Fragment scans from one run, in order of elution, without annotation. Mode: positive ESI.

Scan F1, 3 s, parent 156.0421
mz_values: [72.9379,74.0970,90.9481,91.9482,108.9584,113.9639,114.9651,115.9643,130.0628,131.9745,132.9584,132.9771,133.9743,156.0421]
intensity_values: [492,170,204,27,37,825,91,172,109,422,44,56,66,999]

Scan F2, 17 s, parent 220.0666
mz_values: [62.9825,80.9484,82.9455,86.9933,87.9775,104.9927,159.0504,160.0546,162.0500,177.0611,178.0647,203.0391,220.0667]
intensity_values: [106,122,49,48,188,193,575,44,106,999,38,131,573]

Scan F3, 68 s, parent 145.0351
mz_values: [84.9601,97.0080,118.0653,122.0194,145.0349]
intensity_values: [92,84,116,999,37]

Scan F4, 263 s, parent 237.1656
mz_values: [67.9028,71.9790,83.0331,135.0801,159.1168,163.1848,177.1271,181.0855,191.1431,208.7724,213.9236,219.1374,237.1665]
intensity_values: [210,193,183,592,725,271,410,999,854,219,211,232,905]

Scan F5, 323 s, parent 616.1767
mz_values: [284.6972,320.2714,498.1511,499.1500,557.1633,558.1638,616.1765]
intensity_values: [19,19,187,28,524,75,999]

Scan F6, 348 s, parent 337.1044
mz_values: [53.9399,65.9453,73.0395,127.9548,337.1045]
intensity_values: [37,31,33,39,999]

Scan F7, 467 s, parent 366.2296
mz_values: [84.9603,121.9601,213.2721,320.2234,336.2219,338.2364,339.2401,348.2137,356.2485,366.2326]
intensity_values: [188,49,48,79,123,999,116,59,91,450]

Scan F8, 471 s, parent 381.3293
mz_values: [53.9467,66.0272,129.0480,145.0429,381.3299]
intensity_values: [61,73,223,206,999]

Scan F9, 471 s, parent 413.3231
mz_values: [69.9897,85.8889,413.3220]
intensity_values: [62,65,999]

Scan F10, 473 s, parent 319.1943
mz_values: [56.9656,63.0129,75.9171,106.9194,319.1945]
intensity_values: [145,33,40,45,999]

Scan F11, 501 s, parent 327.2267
mz_values: [129.1370,157.2044,192.9759,285.2993,327.2266]
intensity_values: [44,47,52,300,999]

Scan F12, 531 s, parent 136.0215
mz_values: [61.0008,107.0861,109.0763,136.0216]
intensity_values: [29,50,180,999]

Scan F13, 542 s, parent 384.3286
mz_values: [92.0529,95.8755,194.9698,204.0414,384.3289]
intensity_values: [119,47,49,49,999]

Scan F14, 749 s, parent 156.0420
mz_values: [72.9378,73.9382,74.0970,74.9383,90.9482,108.9586,113.9639,114.9659,115.9644,130.0626,131.9742,132.9764,133.9751,156.0421]
intensity_values: [657,49,111,35,251,49,999,93,140,86,547,70,71,760]

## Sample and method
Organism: Rattus norvegicus
Mass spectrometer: Q Exactive
Study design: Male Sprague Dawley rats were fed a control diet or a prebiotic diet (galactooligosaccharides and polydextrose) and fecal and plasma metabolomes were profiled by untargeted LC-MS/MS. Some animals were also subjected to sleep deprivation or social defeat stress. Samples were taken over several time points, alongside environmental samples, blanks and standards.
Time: time point 4
Treatment: control diet
Extract: methanol-water methanol-water (4:1)
Method: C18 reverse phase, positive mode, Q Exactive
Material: blood plasma
Latitude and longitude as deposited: 42.06 N, 87.67 W
Sleep: sleep deprivation
Strain: Sprague Dawley
Project: ONR Primary - Stool and Plasma
